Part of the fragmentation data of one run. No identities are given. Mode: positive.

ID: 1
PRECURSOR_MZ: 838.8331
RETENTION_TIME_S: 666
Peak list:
158.964 [281]
208.101 [85]
226.952 [999]
227.201 [214]
227.955 [142]
263.122 [96]
294.937 [99]
336.937 [99]
362.922 [109]
430.913 [123]
431.920 [99]
498.908 [144]
507.035 [89]
523.608 [146]
566.888 [295]
598.918 [80]
634.872 [106]
639.890 [78]
666.620 [78]
702.864 [275]
703.863 [96]
836.551 [104]

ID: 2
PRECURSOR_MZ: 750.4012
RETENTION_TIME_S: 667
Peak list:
120.991 [69]
174.118 [65]
203.064 [64]
226.951 [129]
239.967 [62]
297.181 [56]
333.944 [60]
351.208 [66]
597.434 [71]
614.862 [64]
647.262 [59]
683.436 [79]
693.335 [76]
694.339 [83]
709.378 [999]
710.378 [508]
711.378 [502]
712.383 [162]
746.849 [153]
747.442 [59]
747.843 [171]
748.856 [77]

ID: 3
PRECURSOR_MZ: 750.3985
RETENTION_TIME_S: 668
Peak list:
208.107 [90]
226.945 [122]
228.091 [99]
251.197 [87]
268.033 [94]
431.077 [87]
447.915 [95]
455.321 [133]
464.840 [90]
522.628 [101]
566.877 [87]
693.345 [99]
694.345 [115]
695.346 [131]
709.380 [999]
710.377 [428]
711.373 [444]
712.388 [193]
714.391 [95]
746.843 [377]
747.849 [414]
748.853 [133]

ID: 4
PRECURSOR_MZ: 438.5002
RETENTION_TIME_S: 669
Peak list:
129.990 [43]
165.011 [71]
167.035 [42]
191.157 [51]
214.256 [34]
232.983 [34]
286.331 [51]
315.161 [83]
357.160 [41]
363.173 [50]
367.834 [33]
371.154 [54]
372.152 [40]
390.309 [42]
397.216 [33]
402.270 [56]
411.745 [43]
435.240 [42]
435.302 [53]
435.792 [32]
438.503 [999]

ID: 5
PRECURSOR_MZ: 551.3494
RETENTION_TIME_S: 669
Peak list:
127.032 [95]
132.988 [107]
140.963 [111]
149.101 [99]
171.066 [105]
174.951 [89]
199.091 [89]
214.153 [109]
401.217 [121]
425.215 [99]
441.222 [109]
481.262 [148]
481.350 [95]
497.277 [243]
498.288 [162]
499.283 [162]
503.249 [91]
520.563 [93]
549.331 [188]
549.426 [119]
549.601 [156]
551.353 [999]

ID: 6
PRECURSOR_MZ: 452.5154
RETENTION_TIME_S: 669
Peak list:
124.055 [159]
140.958 [170]
163.069 [178]
201.960 [148]
237.099 [130]
240.142 [148]
316.007 [163]
317.204 [211]
369.167 [163]
381.256 [141]
385.203 [200]
385.230 [192]
450.176 [148]
450.221 [163]
450.902 [211]
452.520 [999]

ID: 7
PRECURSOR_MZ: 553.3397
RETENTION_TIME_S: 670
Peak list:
122.096 [69]
142.938 [38]
187.063 [39]
216.920 [36]
226.955 [82]
254.279 [39]
265.962 [36]
282.312 [68]
284.294 [37]
371.231 [44]
441.212 [84]
482.245 [42]
482.294 [50]
497.278 [999]
498.281 [394]
507.596 [42]
519.316 [38]
520.550 [39]
550.556 [52]
550.628 [243]
551.355 [480]
551.626 [102]

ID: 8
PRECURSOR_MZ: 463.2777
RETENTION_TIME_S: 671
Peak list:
120.986 [323]
123.110 [400]
127.160 [377]
158.961 [323]
184.892 [361]
188.101 [392]
216.923 [330]
226.951 [999]
227.064 [338]
240.272 [353]
243.125 [330]
275.157 [330]
282.274 [353]
292.142 [369]
348.784 [338]
392.885 [400]
419.328 [546]
452.789 [453]
460.307 [346]
460.455 [400]
461.269 [438]
461.389 [353]

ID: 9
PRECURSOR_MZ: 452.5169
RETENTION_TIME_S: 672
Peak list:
171.074 [110]
178.994 [113]
184.890 [101]
228.275 [108]
231.094 [101]
314.015 [86]
315.152 [106]
317.148 [103]
338.850 [86]
355.158 [101]
381.283 [120]
385.142 [94]
385.175 [106]
393.202 [170]
403.057 [101]
412.186 [86]
433.038 [113]
437.485 [89]
449.255 [142]
449.792 [106]
450.495 [91]
452.519 [999]

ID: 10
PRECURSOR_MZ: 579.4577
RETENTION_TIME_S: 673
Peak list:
155.028 [94]
221.961 [101]
254.296 [148]
255.282 [96]
264.273 [99]
280.127 [118]
282.273 [99]
282.320 [103]
282.351 [109]
294.965 [122]
306.891 [94]
313.341 [120]
323.217 [96]
337.130 [92]
413.260 [101]
441.376 [96]
494.553 [103]
548.873 [94]
576.388 [223]
576.466 [129]
577.394 [260]
579.460 [999]

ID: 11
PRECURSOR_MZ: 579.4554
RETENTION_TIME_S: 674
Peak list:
107.979 [116]
158.959 [94]
182.905 [100]
217.110 [92]
266.984 [96]
281.288 [92]
282.310 [94]
323.215 [154]
325.369 [104]
441.296 [132]
455.320 [104]
470.931 [102]
492.540 [128]
510.554 [94]
515.277 [94]
570.126 [134]
576.439 [110]
576.472 [148]
576.891 [198]
577.376 [114]
577.445 [106]
579.456 [999]

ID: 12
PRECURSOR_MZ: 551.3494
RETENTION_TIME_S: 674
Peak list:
121.067 [86]
171.066 [102]
283.230 [131]
284.155 [79]
289.136 [94]
303.128 [81]
352.809 [92]
418.915 [88]
438.404 [83]
441.209 [83]
464.515 [115]
465.259 [79]
481.256 [263]
482.262 [146]
499.907 [119]
531.362 [96]
544.875 [86]
548.344 [154]
549.027 [88]
549.342 [188]
549.431 [133]
551.354 [999]

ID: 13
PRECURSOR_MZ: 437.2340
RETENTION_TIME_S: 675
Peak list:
171.062 [70]
174.013 [47]
184.890 [73]
226.949 [46]
232.975 [51]
244.098 [65]
251.132 [69]
284.261 [53]
300.973 [83]
320.872 [96]
331.173 [57]
357.184 [55]
371.168 [57]
372.159 [44]
374.252 [57]
434.200 [50]
434.260 [65]
435.223 [54]
435.296 [99]
437.237 [999]

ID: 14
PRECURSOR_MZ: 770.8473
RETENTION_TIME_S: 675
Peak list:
148.951 [95]
158.958 [83]
226.952 [999]
253.886 [108]
284.812 [90]
294.938 [244]
362.929 [411]
364.058 [95]
423.906 [86]
430.914 [235]
431.910 [160]
442.307 [83]
446.280 [97]
453.528 [83]
498.907 [301]
524.829 [94]
566.890 [160]
634.890 [196]
702.869 [145]
705.486 [112]
767.299 [92]
770.852 [92]

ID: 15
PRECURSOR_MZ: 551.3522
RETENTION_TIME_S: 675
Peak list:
122.095 [105]
136.119 [80]
158.969 [78]
179.178 [80]
188.069 [84]
199.050 [96]
226.957 [110]
243.946 [148]
268.210 [105]
418.136 [78]
428.207 [78]
466.535 [84]
481.260 [223]
481.382 [85]
482.262 [237]
490.402 [87]
496.263 [87]
548.601 [128]
548.857 [78]
549.336 [144]
549.452 [112]
551.356 [999]

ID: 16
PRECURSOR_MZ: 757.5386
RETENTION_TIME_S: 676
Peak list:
191.108 [89]
200.955 [100]
226.952 [154]
261.145 [87]
295.199 [116]
351.075 [91]
352.804 [89]
417.066 [104]
423.198 [93]
482.535 [185]
485.895 [91]
486.913 [134]
494.559 [199]
557.423 [126]
624.879 [89]
631.423 [122]
693.503 [100]
712.566 [93]
753.585 [102]
755.454 [298]
755.697 [118]
757.546 [999]

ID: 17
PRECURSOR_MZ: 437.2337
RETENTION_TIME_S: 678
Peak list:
129.988 [54]
141.167 [65]
217.085 [62]
232.895 [56]
242.279 [54]
279.146 [73]
288.311 [50]
294.187 [46]
304.979 [61]
320.858 [46]
367.155 [42]
367.208 [49]
368.957 [42]
370.293 [48]
371.167 [44]
426.166 [50]
430.350 [66]
434.215 [44]
434.280 [146]
435.136 [42]
435.284 [90]
437.237 [999]

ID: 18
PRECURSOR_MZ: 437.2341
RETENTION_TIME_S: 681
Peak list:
129.987 [56]
174.128 [58]
184.881 [52]
200.109 [72]
244.175 [55]
252.876 [54]
253.885 [55]
283.027 [54]
300.115 [61]
320.865 [62]
361.192 [56]
368.949 [55]
371.167 [56]
384.422 [75]
404.205 [86]
434.289 [86]
435.211 [52]
435.291 [127]
435.381 [69]
437.234 [999]

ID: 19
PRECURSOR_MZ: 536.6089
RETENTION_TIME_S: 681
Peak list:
100.109 [86]
149.055 [105]
158.970 [107]
166.087 [81]
197.975 [94]
226.956 [167]
265.960 [151]
271.321 [105]
284.332 [169]
296.897 [97]
493.552 [125]
502.975 [103]
521.601 [92]
533.279 [90]
533.583 [156]
534.292 [92]
534.359 [83]
534.469 [99]
534.595 [90]
534.819 [109]
534.925 [90]
536.611 [999]

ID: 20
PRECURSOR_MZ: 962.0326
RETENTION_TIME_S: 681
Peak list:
158.963 [79]
184.892 [56]
200.952 [61]
226.956 [69]
265.964 [74]
270.974 [63]
301.213 [55]
362.938 [75]
430.914 [56]
480.515 [85]
481.517 [152]
482.529 [999]
483.535 [267]
484.534 [161]
495.571 [56]
520.592 [64]
522.587 [113]
675.266 [57]
828.729 [57]
932.750 [58]
959.676 [106]
960.144 [56]

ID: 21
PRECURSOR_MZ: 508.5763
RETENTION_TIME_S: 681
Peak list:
225.170 [169]
226.957 [285]
242.923 [183]
244.128 [172]
256.263 [190]
256.301 [306]
268.809 [151]
286.311 [201]
300.760 [155]
304.974 [151]
305.021 [197]
354.053 [183]
369.883 [186]
437.247 [176]
441.300 [637]
442.300 [352]
450.307 [211]
469.326 [486]
471.332 [151]
480.509 [155]
506.557 [468]
508.580 [999]

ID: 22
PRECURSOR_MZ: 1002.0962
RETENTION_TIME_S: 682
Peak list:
158.966 [88]
226.950 [240]
282.886 [68]
294.940 [71]
366.907 [75]
388.861 [94]
393.884 [68]
398.237 [72]
461.043 [68]
482.524 [212]
498.890 [116]
516.450 [82]
522.596 [999]
522.710 [79]
523.597 [303]
524.601 [221]
524.821 [106]
531.231 [65]
547.435 [153]
561.592 [71]
575.272 [68]
742.516 [69]

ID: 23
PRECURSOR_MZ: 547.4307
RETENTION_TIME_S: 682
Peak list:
127.041 [15]
130.158 [12]
190.061 [13]
209.041 [14]
227.950 [16]
243.945 [12]
256.260 [14]
268.305 [15]
273.095 [13]
291.195 [92]
292.196 [22]
298.343 [12]
311.932 [13]
314.701 [14]
481.266 [52]
482.304 [14]
503.504 [19]
544.311 [13]
545.273 [16]
545.373 [21]
545.545 [20]
547.433 [999]

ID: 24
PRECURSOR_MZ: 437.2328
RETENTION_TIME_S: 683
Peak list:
107.964 [39]
163.004 [51]
182.123 [52]
184.887 [78]
191.177 [49]
197.976 [63]
232.978 [42]
233.078 [43]
252.877 [61]
283.976 [44]
301.974 [37]
315.156 [46]
320.871 [31]
324.101 [44]
371.162 [31]
434.253 [43]
434.286 [72]
435.270 [39]
435.320 [36]
437.237 [999]

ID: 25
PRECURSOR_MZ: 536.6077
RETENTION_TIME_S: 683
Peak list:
129.990 [84]
132.996 [72]
159.969 [71]
188.086 [71]
226.951 [214]
254.287 [75]
256.267 [72]
265.964 [193]
363.159 [82]
419.150 [72]
455.322 [82]
464.537 [77]
467.244 [88]
469.324 [133]
478.548 [75]
492.551 [146]
519.576 [151]
533.355 [132]
533.404 [75]
534.475 [82]
534.829 [87]
536.609 [999]

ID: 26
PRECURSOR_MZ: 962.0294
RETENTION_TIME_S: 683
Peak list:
226.952 [56]
243.299 [36]
265.964 [68]
362.933 [41]
385.091 [45]
388.928 [33]
430.916 [34]
447.896 [52]
464.531 [62]
469.939 [35]
480.514 [237]
481.517 [176]
482.530 [999]
483.530 [291]
484.538 [67]
522.599 [61]
526.390 [38]
547.443 [52]
548.426 [39]
566.883 [50]
646.014 [33]
959.791 [51]

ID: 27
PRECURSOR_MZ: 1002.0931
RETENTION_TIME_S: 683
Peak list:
226.951 [164]
251.198 [61]
265.964 [74]
270.906 [68]
326.873 [55]
362.917 [89]
378.918 [54]
388.857 [79]
418.928 [55]
427.125 [53]
456.921 [51]
482.537 [139]
482.584 [52]
515.877 [51]
522.596 [999]
522.975 [60]
523.599 [426]
524.600 [99]
607.327 [57]
903.774 [55]
936.798 [56]
999.697 [53]

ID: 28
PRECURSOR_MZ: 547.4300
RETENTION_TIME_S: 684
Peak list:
226.952 [39]
239.231 [22]
244.116 [22]
254.137 [22]
254.292 [24]
273.187 [27]
291.194 [118]
292.194 [42]
320.863 [22]
335.271 [23]
343.151 [23]
419.211 [25]
479.301 [23]
481.263 [56]
481.526 [24]
503.499 [85]
531.383 [24]
544.339 [26]
544.532 [29]
544.775 [23]
545.379 [42]
547.433 [999]

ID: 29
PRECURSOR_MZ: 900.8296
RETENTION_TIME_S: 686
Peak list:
226.951 [431]
227.953 [116]
311.131 [112]
337.080 [112]
350.210 [110]
353.099 [108]
469.326 [110]
469.919 [143]
482.530 [999]
483.530 [176]
484.538 [182]
494.567 [106]
498.895 [187]
522.586 [176]
522.629 [108]
530.855 [124]
551.508 [170]
635.319 [97]
702.859 [135]
770.847 [137]
838.777 [97]
898.869 [135]

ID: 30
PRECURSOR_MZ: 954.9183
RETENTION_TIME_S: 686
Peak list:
129.992 [118]
159.971 [90]
226.951 [490]
242.930 [127]
318.220 [100]
362.921 [92]
371.239 [90]
393.032 [108]
430.921 [182]
434.888 [118]
480.517 [405]
481.514 [170]
482.531 [210]
494.547 [135]
495.571 [102]
507.888 [121]
522.596 [999]
523.602 [349]
524.590 [118]
547.432 [118]
750.816 [104]
952.641 [127]

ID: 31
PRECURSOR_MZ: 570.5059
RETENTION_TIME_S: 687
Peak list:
116.052 [192]
129.988 [244]
135.086 [199]
177.164 [168]
202.063 [164]
226.953 [332]
233.192 [478]
251.200 [999]
265.965 [398]
269.212 [286]
273.188 [248]
301.000 [182]
321.249 [175]
352.909 [175]
362.932 [178]
371.168 [182]
430.900 [175]
525.456 [360]
567.392 [182]
567.876 [182]
568.365 [171]
570.511 [733]

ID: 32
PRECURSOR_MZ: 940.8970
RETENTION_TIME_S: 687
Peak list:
99.891 [68]
137.008 [65]
158.965 [124]
226.952 [188]
243.944 [96]
249.067 [62]
362.926 [89]
380.924 [73]
383.091 [69]
430.917 [129]
494.566 [160]
495.568 [124]
498.905 [66]
522.596 [999]
523.601 [427]
524.603 [81]
621.358 [64]
634.875 [105]
741.882 [68]
831.592 [113]
832.583 [70]
908.749 [69]

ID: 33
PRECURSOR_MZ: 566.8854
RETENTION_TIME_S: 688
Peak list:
90.983 [106]
158.965 [675]
177.115 [122]
184.890 [103]
226.953 [879]
227.961 [154]
252.212 [127]
255.304 [149]
279.125 [125]
291.213 [110]
294.948 [274]
362.931 [999]
363.187 [103]
367.157 [113]
428.131 [106]
430.279 [106]
430.915 [463]
464.278 [108]
493.569 [175]
510.556 [173]
529.479 [125]
564.445 [106]

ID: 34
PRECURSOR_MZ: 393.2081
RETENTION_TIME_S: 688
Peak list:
149.027 [45]
158.963 [100]
166.086 [40]
172.113 [43]
189.088 [32]
226.951 [49]
233.130 [37]
257.075 [36]
326.946 [38]
352.192 [45]
375.167 [37]
389.852 [51]
390.263 [35]
391.150 [40]
391.237 [46]
391.266 [82]
393.212 [999]

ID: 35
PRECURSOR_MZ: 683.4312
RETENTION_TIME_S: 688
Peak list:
117.096 [77]
149.049 [67]
189.086 [67]
226.950 [113]
256.284 [79]
258.282 [61]
265.957 [92]
266.971 [61]
291.157 [67]
341.010 [64]
397.346 [75]
429.096 [64]
431.096 [65]
438.492 [67]
463.292 [72]
513.472 [65]
547.435 [77]
553.860 [62]
590.855 [67]
613.338 [73]
680.779 [64]
683.438 [999]

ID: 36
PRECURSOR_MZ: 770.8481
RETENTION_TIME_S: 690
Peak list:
158.964 [222]
226.950 [999]
228.958 [87]
275.201 [92]
295.948 [101]
362.927 [270]
399.781 [91]
430.910 [213]
469.926 [100]
486.914 [101]
498.904 [338]
499.904 [85]
522.608 [149]
566.883 [220]
566.999 [87]
634.878 [395]
702.862 [276]
703.861 [78]
767.516 [107]
767.723 [82]
768.513 [80]
770.856 [128]

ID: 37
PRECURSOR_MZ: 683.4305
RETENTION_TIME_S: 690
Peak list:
107.969 [77]
135.005 [64]
201.077 [74]
226.953 [103]
281.063 [74]
283.032 [71]
299.070 [83]
312.319 [83]
341.020 [103]
354.268 [64]
429.091 [77]
431.083 [78]
467.262 [64]
499.902 [78]
503.312 [74]
527.492 [71]
566.880 [67]
601.199 [74]
613.335 [139]
657.325 [70]
660.825 [65]
683.438 [999]

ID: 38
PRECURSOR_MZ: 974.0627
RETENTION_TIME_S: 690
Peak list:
173.076 [89]
223.142 [64]
226.952 [269]
268.945 [66]
270.975 [64]
294.939 [111]
351.968 [70]
362.932 [101]
363.919 [59]
430.924 [126]
482.537 [87]
494.568 [999]
495.571 [383]
496.569 [172]
522.600 [122]
523.606 [235]
524.603 [84]
530.027 [62]
567.902 [74]
770.850 [115]
940.819 [66]
971.622 [100]

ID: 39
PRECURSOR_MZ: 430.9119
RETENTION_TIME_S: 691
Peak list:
144.073 [42]
149.022 [52]
157.991 [43]
158.963 [227]
191.114 [41]
223.932 [43]
226.911 [59]
226.952 [999]
227.037 [44]
227.957 [46]
228.957 [60]
294.218 [52]
300.985 [47]
317.176 [62]
358.192 [47]
362.914 [51]
415.260 [44]
416.192 [46]
429.170 [45]
429.264 [71]
429.318 [243]
429.393 [52]

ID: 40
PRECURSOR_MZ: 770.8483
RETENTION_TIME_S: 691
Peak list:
121.067 [147]
145.969 [182]
158.963 [244]
226.953 [999]
261.190 [147]
265.966 [223]
362.927 [261]
430.305 [179]
430.914 [279]
433.266 [159]
494.561 [191]
498.900 [420]
546.769 [170]
566.281 [153]
566.890 [514]
607.081 [170]
634.876 [543]
635.877 [153]
702.858 [179]
727.506 [147]
767.000 [144]
768.426 [167]

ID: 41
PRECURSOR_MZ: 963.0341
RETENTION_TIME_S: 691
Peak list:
226.949 [130]
311.290 [55]
317.205 [34]
353.061 [40]
355.098 [34]
362.926 [55]
407.267 [33]
430.911 [39]
437.194 [35]
447.908 [35]
480.512 [126]
481.517 [91]
482.530 [999]
483.530 [316]
484.534 [117]
494.566 [74]
522.591 [49]
557.882 [34]
720.315 [35]
846.790 [43]
959.671 [46]
960.693 [37]

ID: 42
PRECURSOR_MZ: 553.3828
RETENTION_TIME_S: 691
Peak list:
129.989 [100]
156.950 [79]
158.968 [94]
198.962 [98]
198.982 [83]
217.079 [115]
226.950 [236]
254.276 [94]
285.110 [102]
293.215 [121]
319.243 [100]
395.280 [83]
418.917 [85]
420.876 [159]
460.445 [91]
489.399 [77]
509.396 [85]
550.557 [108]
550.624 [330]
551.353 [999]
551.635 [342]
551.835 [89]

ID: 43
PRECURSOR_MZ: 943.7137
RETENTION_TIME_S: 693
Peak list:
158.964 [137]
197.975 [98]
226.950 [345]
232.910 [95]
263.158 [85]
265.962 [164]
298.149 [91]
311.948 [91]
329.244 [89]
362.925 [143]
379.916 [85]
430.914 [166]
482.528 [93]
494.568 [204]
496.574 [87]
522.593 [999]
523.597 [613]
526.598 [102]
754.242 [89]
809.844 [129]
872.638 [91]
943.718 [216]

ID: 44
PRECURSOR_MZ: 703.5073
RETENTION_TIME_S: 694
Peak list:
158.962 [153]
213.150 [52]
226.951 [450]
228.097 [54]
243.939 [48]
342.315 [48]
362.929 [140]
430.915 [353]
431.930 [51]
436.953 [48]
479.256 [82]
498.903 [94]
534.576 [48]
574.386 [48]
588.326 [52]
591.383 [187]
592.391 [60]
699.482 [63]
701.398 [77]
701.577 [72]
701.645 [50]
703.513 [999]

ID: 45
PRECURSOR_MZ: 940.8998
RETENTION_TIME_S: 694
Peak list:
158.964 [208]
176.019 [107]
226.951 [411]
265.961 [230]
301.714 [87]
330.937 [89]
362.934 [190]
379.937 [96]
430.919 [89]
439.762 [96]
441.324 [127]
443.794 [87]
451.111 [90]
456.980 [90]
494.568 [230]
495.573 [116]
504.933 [89]
522.595 [999]
523.598 [581]
524.600 [89]
734.152 [98]
788.766 [92]

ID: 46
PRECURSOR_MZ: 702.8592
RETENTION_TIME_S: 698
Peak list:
134.030 [106]
158.965 [678]
173.132 [96]
209.041 [175]
226.952 [876]
271.085 [88]
294.940 [209]
300.964 [90]
333.218 [98]
362.928 [357]
430.913 [999]
498.898 [192]
499.917 [96]
566.891 [148]
591.389 [361]
592.392 [188]
639.413 [142]
659.415 [117]
668.971 [92]
669.431 [98]
698.993 [90]
702.861 [125]

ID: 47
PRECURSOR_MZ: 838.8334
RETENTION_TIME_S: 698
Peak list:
216.923 [75]
224.239 [75]
226.905 [93]
226.951 [999]
265.968 [87]
301.202 [78]
336.270 [83]
362.928 [198]
363.933 [96]
366.145 [87]
430.915 [321]
431.913 [78]
482.535 [85]
498.897 [202]
544.324 [75]
566.890 [420]
567.891 [85]
634.876 [193]
702.862 [225]
705.854 [80]
770.859 [186]
771.491 [131]

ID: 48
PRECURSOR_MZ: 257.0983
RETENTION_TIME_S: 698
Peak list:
129.987 [70]
173.106 [73]
197.111 [66]
199.130 [81]
240.124 [75]
242.061 [95]
254.971 [66]
255.152 [86]
255.222 [77]
255.279 [68]
257.100 [999]

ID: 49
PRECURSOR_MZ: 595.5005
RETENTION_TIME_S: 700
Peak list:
98.033 [180]
117.033 [202]
120.984 [198]
173.079 [180]
184.887 [288]
281.168 [180]
296.334 [216]
317.207 [494]
492.545 [328]
506.569 [177]
525.284 [999]
526.291 [188]
547.280 [198]
550.592 [177]
558.565 [213]
561.445 [180]
563.349 [213]
563.701 [191]
564.543 [180]
593.336 [242]
593.468 [188]
595.506 [909]

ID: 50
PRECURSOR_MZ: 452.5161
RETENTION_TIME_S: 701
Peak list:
135.032 [699]
222.187 [939]
232.223 [779]
244.284 [699]
315.224 [699]
316.236 [719]
333.251 [779]
353.049 [719]
385.274 [799]
394.758 [820]
412.245 [879]
413.368 [879]
425.780 [999]
450.352 [820]
450.404 [799]
450.855 [719]

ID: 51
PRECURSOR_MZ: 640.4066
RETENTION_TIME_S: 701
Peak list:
148.135 [703]
150.163 [999]
155.103 [605]
186.129 [617]
227.014 [666]
230.162 [543]
259.182 [617]
288.222 [580]
302.039 [641]
354.419 [740]
371.264 [580]
411.441 [543]
437.299 [641]
469.652 [765]
516.036 [592]
546.636 [691]
569.455 [555]
571.569 [802]
636.606 [691]
637.530 [543]
637.652 [740]
638.590 [999]

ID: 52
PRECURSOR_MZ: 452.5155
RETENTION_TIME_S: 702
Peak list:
111.138 [962]
165.089 [887]
244.057 [684]
246.074 [980]
317.156 [758]
330.333 [666]
385.324 [999]
392.244 [740]
393.405 [666]
409.734 [740]
450.513 [647]

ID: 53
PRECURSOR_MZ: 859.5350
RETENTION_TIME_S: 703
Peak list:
135.146 [438]
227.061 [466]
295.085 [666]
343.409 [542]
363.099 [999]
431.123 [447]
441.511 [980]
471.342 [457]
494.801 [704]
522.858 [628]
571.711 [495]
584.175 [676]
593.095 [571]
613.207 [428]
724.739 [495]
783.837 [695]
801.824 [523]
811.820 [819]
812.855 [638]
813.819 [599]
843.879 [733]
844.875 [562]

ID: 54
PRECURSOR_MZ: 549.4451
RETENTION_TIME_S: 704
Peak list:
126.088 [390]
132.131 [466]
184.986 [449]
218.188 [381]
227.062 [855]
257.089 [330]
281.304 [364]
344.306 [398]
345.177 [330]
401.459 [491]
481.497 [661]
493.786 [449]
503.513 [373]
510.766 [339]
512.549 [432]
531.698 [356]
534.295 [415]
546.586 [398]
546.802 [999]
547.571 [339]
547.605 [491]
547.792 [550]

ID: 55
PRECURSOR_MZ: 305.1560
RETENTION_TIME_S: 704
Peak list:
185.238 [814]
239.026 [685]
273.128 [796]
303.270 [999]
303.341 [500]

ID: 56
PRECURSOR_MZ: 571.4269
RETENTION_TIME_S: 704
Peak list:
130.046 [104]
159.040 [190]
266.093 [179]
269.103 [121]
296.087 [101]
301.120 [104]
301.357 [95]
315.343 [423]
316.349 [88]
333.350 [106]
343.350 [127]
364.104 [140]
405.995 [99]
431.128 [95]
470.136 [91]
501.585 [95]
506.461 [91]
518.579 [125]
553.683 [155]
568.746 [97]
569.589 [999]
569.663 [136]

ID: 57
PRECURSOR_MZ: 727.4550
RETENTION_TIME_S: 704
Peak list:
197.170 [369]
245.199 [315]
266.095 [382]
322.010 [295]
357.417 [362]
419.471 [463]
469.485 [349]
473.150 [302]
494.805 [308]
499.485 [543]
500.486 [576]
525.059 [302]
611.664 [322]
628.174 [422]
669.881 [302]
685.761 [711]
686.777 [570]
708.805 [322]
723.846 [744]
724.854 [999]
725.860 [302]
725.875 [395]

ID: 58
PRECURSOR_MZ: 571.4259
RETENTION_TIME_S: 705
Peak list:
166.167 [102]
169.101 [131]
174.999 [98]
227.066 [121]
228.059 [117]
255.167 [136]
266.084 [100]
284.948 [100]
301.130 [117]
301.361 [102]
315.341 [266]
317.344 [100]
363.099 [152]
364.108 [169]
370.069 [128]
464.753 [107]
484.501 [148]
507.379 [105]
515.722 [105]
530.794 [119]
540.599 [102]
569.589 [999]

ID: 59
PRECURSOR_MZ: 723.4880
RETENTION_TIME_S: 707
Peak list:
159.039 [174]
177.200 [83]
213.117 [77]
219.246 [78]
227.061 [166]
346.393 [83]
363.090 [78]
419.478 [289]
420.478 [100]
431.118 [169]
448.115 [94]
499.482 [999]
500.493 [229]
611.657 [217]
612.667 [300]
613.668 [94]
633.766 [77]
643.727 [80]
685.761 [203]
719.910 [78]
720.848 [118]
721.836 [103]

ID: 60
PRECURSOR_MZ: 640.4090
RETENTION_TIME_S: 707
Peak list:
122.160 [438]
130.046 [438]
159.043 [380]
202.050 [388]
210.189 [372]
217.035 [446]
227.060 [999]
266.095 [545]
325.223 [355]
333.321 [355]
363.099 [512]
371.346 [429]
417.463 [875]
465.908 [380]
503.271 [388]
506.569 [405]
569.597 [776]
570.600 [743]
571.594 [496]
637.691 [628]
637.781 [413]
637.817 [405]

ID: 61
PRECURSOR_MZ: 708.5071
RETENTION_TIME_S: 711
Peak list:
227.005 [41]
363.255 [29]
383.234 [33]
439.310 [141]
440.315 [98]
495.387 [999]
496.390 [432]
497.397 [63]
551.463 [393]
552.468 [134]
553.467 [45]
607.538 [216]
608.538 [68]
639.582 [34]
663.618 [957]
664.623 [432]
665.621 [108]
665.705 [25]
666.623 [41]
693.214 [23]
704.967 [35]
706.659 [26]

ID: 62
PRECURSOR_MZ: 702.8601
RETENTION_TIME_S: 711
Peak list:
130.020 [123]
159.002 [500]
226.922 [91]
227.007 [999]
228.027 [82]
242.983 [73]
266.026 [127]
295.013 [135]
363.017 [362]
374.217 [73]
431.020 [661]
432.024 [88]
439.312 [121]
495.391 [439]
499.025 [203]
500.035 [114]
551.460 [301]
567.035 [136]
607.536 [160]
663.614 [216]
699.645 [77]
700.735 [91]

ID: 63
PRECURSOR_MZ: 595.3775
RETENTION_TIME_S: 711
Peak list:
133.099 [451]
139.104 [451]
159.004 [796]
208.112 [398]
227.006 [857]
260.117 [398]
287.214 [521]
299.183 [424]
431.019 [548]
442.981 [398]
461.033 [407]
464.690 [521]
515.352 [398]
525.421 [681]
526.426 [804]
538.727 [919]
548.782 [460]
584.512 [442]
592.533 [415]
593.468 [707]
593.577 [574]
593.618 [999]

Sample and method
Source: Cyanobacteria
Instrument: maXis
Preparation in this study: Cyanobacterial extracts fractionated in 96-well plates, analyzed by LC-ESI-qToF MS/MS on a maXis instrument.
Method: LC-ESI-qToF MS/MS, maXis
Data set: Cyanobacteria
Accession: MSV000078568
